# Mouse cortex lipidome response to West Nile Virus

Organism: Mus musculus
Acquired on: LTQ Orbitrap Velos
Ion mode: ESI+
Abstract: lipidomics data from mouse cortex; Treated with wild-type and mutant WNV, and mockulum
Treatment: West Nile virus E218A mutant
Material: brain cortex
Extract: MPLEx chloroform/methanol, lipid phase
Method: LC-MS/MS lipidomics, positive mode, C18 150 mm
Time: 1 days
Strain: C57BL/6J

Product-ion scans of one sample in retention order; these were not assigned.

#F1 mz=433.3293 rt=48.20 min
Peak m/z & INTENSITY \\
141.130 & 7 \\
208.950 & 9 \\
210.913 & 10 \\
211.887 & 3 \\
275.024 & 20 \\
289.305 & 9 \\
293.263 & 4 \\
318.948 & 9 \\
320.867 & 92 \\
321.994 & 20 \\
322.911 & 100 \\
323.901 & 15 \\
377.387 & 3 \\
415.366 & 14 \\
416.269 & 4 \\

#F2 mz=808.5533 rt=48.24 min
Peak m/z & INTENSITY \\
95.085 & 3 \\
120.966 & 5 \\
124.999 & 3 \\
167.978 & 5 \\
184.073 & 100 \\
185.077 & 5 \\
207.997 & 28 \\
294.313 & 7 \\
313.271 & 4 \\
421.203 & 5 \\
482.259 & 9 \\
601.521 & 4 \\
623.498 & 8 \\
667.523 & 4 \\

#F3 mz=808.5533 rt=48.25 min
Peak m/z & INTENSITY \\
184.048 & 15 \\
208.032 & 9 \\
386.464 & 4 \\
392.271 & 8 \\
417.287 & 4 \\
421.162 & 13 \\
466.518 & 6 \\
482.196 & 27 \\
525.058 & 3 \\
552.352 & 5 \\
590.419 & 5 \\
601.590 & 22 \\
623.622 & 100 \\
624.359 & 6 \\
663.565 & 4 \\
667.514 & 55 \\
671.563 & 12 \\
710.466 & 9 \\
721.580 & 14 \\
747.434 & 7 \\
749.457 & 3 \\
790.574 & 64 \\

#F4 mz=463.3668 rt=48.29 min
Peak m/z & INTENSITY \\
100.126 & 13 \\
141.177 & 43 \\
142.151 & 37 \\
155.184 & 22 \\
156.109 & 35 \\
277.148 & 11 \\
289.181 & 39 \\
290.189 & 64 \\
291.170 & 58 \\
295.155 & 10 \\
303.293 & 18 \\
304.262 & 54 \\
305.215 & 83 \\
307.357 & 10 \\
308.260 & 27 \\
309.204 & 20 \\
322.123 & 11 \\
323.205 & 25 \\
351.253 & 27 \\
405.304 & 10 \\
445.436 & 100 \\
446.325 & 30 \\

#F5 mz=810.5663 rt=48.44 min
Peak m/z & INTENSITY \\
184.061 & 20 \\
500.442 & 5 \\
508.467 & 9 \\
514.487 & 3 \\
524.542 & 3 \\
550.681 & 4 \\
625.541 & 100 \\
628.071 & 5 \\
630.670 & 3 \\
669.619 & 81 \\
670.861 & 4 \\
712.534 & 36 \\
751.670 & 8 \\
752.481 & 6 \\
767.491 & 36 \\
774.273 & 3 \\
792.725 & 10 \\
793.560 & 10 \\
810.557 & 41 \\

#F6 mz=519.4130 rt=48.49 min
Peak m/z & INTENSITY \\
251.176 & 4 \\
252.300 & 35 \\
256.110 & 4 \\
284.197 & 6 \\
285.356 & 4 \\
321.193 & 5 \\
337.360 & 6 \\
343.068 & 5 \\
345.350 & 5 \\
373.261 & 5 \\
447.425 & 8 \\
449.346 & 7 \\
455.735 & 4 \\
459.437 & 21 \\
473.439 & 12 \\
474.342 & 70 \\
475.463 & 12 \\
487.529 & 4 \\
489.007 & 5 \\
501.556 & 100 \\
506.260 & 8 \\
510.961 & 5 \\

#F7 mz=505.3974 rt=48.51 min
Peak m/z & INTENSITY \\
118.975 & 11 \\
180.110 & 8 \\
220.920 & 9 \\
235.092 & 5 \\
248.150 & 5 \\
265.269 & 5 \\
282.087 & 6 \\
282.956 & 13 \\
391.357 & 9 \\
405.356 & 11 \\
406.189 & 10 \\
407.220 & 5 \\
413.344 & 15 \\
417.085 & 12 \\
419.312 & 6 \\
429.231 & 6 \\
430.760 & 10 \\
445.456 & 8 \\
460.367 & 9 \\
469.125 & 20 \\
473.562 & 33 \\
487.465 & 100 \\

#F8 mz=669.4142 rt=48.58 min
Peak m/z & INTENSITY \\
203.076 & 23 \\
293.190 & 100 \\
354.921 & 73 \\
373.229 & 28 \\
472.191 & 15 \\
563.669 & 73 \\
597.580 & 73 \\
625.287 & 49 \\
652.847 & 31 \\
660.138 & 99 \\

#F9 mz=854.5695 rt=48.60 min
Peak m/z & INTENSITY \\
183.966 & 31 \\
407.358 & 5 \\
610.786 & 5 \\
667.602 & 4 \\
669.556 & 7 \\
701.185 & 5 \\
732.586 & 9 \\
733.464 & 9 \\
734.589 & 22 \\
767.529 & 100 \\
774.593 & 7 \\
795.531 & 46 \\
809.633 & 6 \\
836.706 & 25 \\
837.718 & 18 \\

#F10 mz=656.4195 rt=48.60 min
Peak m/z & INTENSITY \\
443.176 & 22 \\
499.237 & 100 \\
555.301 & 13 \\

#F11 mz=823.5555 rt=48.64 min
Peak m/z & INTENSITY \\
184.008 & 31 \\
294.259 & 12 \\
331.024 & 10 \\
339.687 & 11 \\
395.348 & 12 \\
481.364 & 19 \\
495.226 & 17 \\
566.521 & 29 \\
604.420 & 12 \\
637.607 & 18 \\
638.655 & 100 \\
651.428 & 11 \\
679.070 & 18 \\
726.040 & 13 \\
736.411 & 18 \\
754.034 & 13 \\
755.881 & 16 \\
760.622 & 21 \\
763.868 & 12 \\
782.822 & 61 \\
805.555 & 100 \\
806.756 & 27 \\

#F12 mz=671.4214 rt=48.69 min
Peak m/z & INTENSITY \\
157.088 & 3 \\
176.993 & 3 \\
203.165 & 5 \\
269.218 & 8 \\
385.219 & 100 \\
573.414 & 31 \\
607.619 & 11 \\
608.651 & 11 \\
611.459 & 16 \\
612.433 & 41 \\
613.423 & 24 \\
633.707 & 4 \\
652.487 & 7 \\
653.336 & 18 \\
654.275 & 12 \\
662.598 & 3 \\

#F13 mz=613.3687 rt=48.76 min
Peak m/z & INTENSITY \\
444.179 & 8 \\
445.182 & 10 \\
499.238 & 5 \\
500.242 & 48 \\
501.245 & 100 \\
556.305 & 6 \\
557.307 & 26 \\

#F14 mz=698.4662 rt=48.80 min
Peak m/z & INTENSITY \\
115.054 & 7 \\
125.047 & 7 \\
249.160 & 7 \\
321.108 & 7 \\
357.115 & 8 \\
384.079 & 7 \\
428.699 & 6 \\
443.170 & 11 \\
469.276 & 71 \\
497.301 & 11 \\
499.235 & 100 \\
500.214 & 9 \\
501.247 & 8 \\
555.301 & 47 \\

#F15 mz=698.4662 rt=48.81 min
Peak m/z & INTENSITY \\
160.206 & 8 \\
201.041 & 8 \\
253.245 & 10 \\
417.362 & 8 \\
441.301 & 3 \\
442.492 & 30 \\
469.351 & 100 \\
470.124 & 8 \\
472.027 & 16 \\
497.473 & 63 \\
553.694 & 6 \\
574.792 & 12 \\
600.590 & 12 \\
611.412 & 20 \\
614.655 & 8 \\
643.176 & 4 \\
668.531 & 9 \\
680.731 & 8 \\

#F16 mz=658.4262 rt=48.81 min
Peak m/z & INTENSITY \\
444.179 & 12 \\
445.182 & 13 \\
499.237 & 9 \\
500.242 & 63 \\
501.244 & 100 \\
556.304 & 7 \\
557.307 & 21 \\

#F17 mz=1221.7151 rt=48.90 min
Peak m/z & INTENSITY \\
499.288 & 29 \\
555.439 & 46 \\
611.374 & 100 \\

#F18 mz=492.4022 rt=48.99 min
Peak m/z & INTENSITY \\
125.015 & 8 \\
126.018 & 4 \\
127.012 & 69 \\
149.023 & 9 \\
165.027 & 5 \\
179.062 & 4 \\
180.065 & 5 \\
181.059 & 78 \\
191.043 & 6 \\
207.057 & 3 \\
209.053 & 51 \\
222.085 & 34 \\
264.268 & 3 \\
282.278 & 20 \\
284.294 & 100 \\
285.297 & 8 \\
286.300 & 5 \\
474.331 & 16 \\

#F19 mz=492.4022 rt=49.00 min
Peak m/z & INTENSITY \\
221.962 & 7 \\
282.215 & 10 \\
284.239 & 23 \\
447.283 & 100 \\
474.315 & 9 \\

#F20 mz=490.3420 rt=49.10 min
Peak m/z & INTENSITY \\
179.040 & 4 \\
207.011 & 9 \\
220.040 & 30 \\
264.225 & 6 \\
282.280 & 38 \\
284.271 & 100 \\
285.266 & 6 \\
472.333 & 43 \\
473.346 & 12 \\

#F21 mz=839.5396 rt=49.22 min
Peak m/z & INTENSITY \\
652.625 & 12 \\
653.603 & 11 \\
654.599 & 42 \\
697.771 & 8 \\
698.561 & 100 \\
699.257 & 3 \\

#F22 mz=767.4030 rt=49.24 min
Peak m/z & INTENSITY \\
199.020 & 19 \\
283.248 & 19 \\
347.426 & 9 \\
366.420 & 15 \\
426.355 & 19 \\
468.368 & 41 \\
469.407 & 11 \\
500.206 & 19 \\
511.474 & 9 \\
598.641 & 6 \\
607.553 & 12 \\
626.547 & 100 \\
629.544 & 13 \\
643.780 & 13 \\
669.565 & 52 \\
680.576 & 23 \\
692.631 & 27 \\

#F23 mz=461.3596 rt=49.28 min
Peak m/z & INTENSITY \\
85.066 & 13 \\
99.102 & 17 \\
113.033 & 5 \\
141.052 & 51 \\
149.044 & 5 \\
155.141 & 31 \\
163.180 & 4 \\
289.104 & 100 \\
303.127 & 62 \\
307.182 & 28 \\
321.219 & 18 \\
377.283 & 4 \\
378.219 & 4 \\
401.312 & 7 \\
425.505 & 4 \\
444.504 & 7 \\

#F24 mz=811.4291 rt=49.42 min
Peak m/z & INTENSITY \\
184.073 & 11 \\
263.084 & 3 \\
303.116 & 4 \\
331.147 & 5 \\
373.157 & 15 \\
391.168 & 6 \\
447.194 & 3 \\
713.454 & 100 \\

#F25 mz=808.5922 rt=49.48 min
Peak m/z & INTENSITY \\
183.976 & 88 \\
185.001 & 13 \\
186.140 & 5 \\
310.307 & 4 \\
341.305 & 4 \\
347.286 & 4 \\
387.196 & 4 \\
542.374 & 4 \\
577.587 & 4 \\
578.558 & 5 \\
623.518 & 31 \\
649.721 & 12 \\
651.574 & 8 \\
652.605 & 6 \\
654.536 & 14 \\
667.560 & 100 \\
668.544 & 6 \\
710.612 & 9 \\
747.574 & 43 \\
790.574 & 47 \\
791.572 & 18 \\

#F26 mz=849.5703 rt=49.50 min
Peak m/z & INTENSITY \\
183.982 & 100 \\
185.011 & 16 \\
524.344 & 16 \\
525.380 & 12 \\
564.332 & 5 \\
577.544 & 18 \\
578.576 & 56 \\
649.611 & 8 \\
651.589 & 49 \\
652.573 & 22 \\
653.582 & 30 \\
654.574 & 68 \\
664.670 & 30 \\
667.592 & 72 \\
751.563 & 7 \\
762.632 & 10 \\
786.449 & 7 \\
791.515 & 9 \\
804.516 & 19 \\
805.534 & 9 \\
831.590 & 21 \\
832.525 & 7 \\

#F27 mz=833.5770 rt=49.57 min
Peak m/z & INTENSITY \\
184.073 & 100 \\
185.077 & 11 \\
651.533 & 10 \\

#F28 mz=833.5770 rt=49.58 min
Peak m/z & INTENSITY \\
183.994 & 100 \\
184.974 & 16 \\
549.236 & 14 \\
550.138 & 4 \\
651.611 & 6 \\
713.590 & 4 \\

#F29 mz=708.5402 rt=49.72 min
Peak m/z & INTENSITY \\
184.073 & 100 \\
185.077 & 23 \\
186.077 & 10 \\

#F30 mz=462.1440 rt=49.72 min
Peak m/z & INTENSITY \\
117.962 & 5 \\
127.951 & 5 \\
149.044 & 26 \\
150.043 & 7 \\
197.020 & 7 \\
204.801 & 4 \\
243.291 & 5 \\
283.768 & 5 \\
297.713 & 4 \\
309.313 & 4 \\
335.879 & 4 \\
341.018 & 16 \\
342.017 & 71 \\
358.964 & 5 \\
359.028 & 36 \\
360.027 & 100 \\
391.304 & 6 \\
426.989 & 5 \\
430.087 & 30 \\
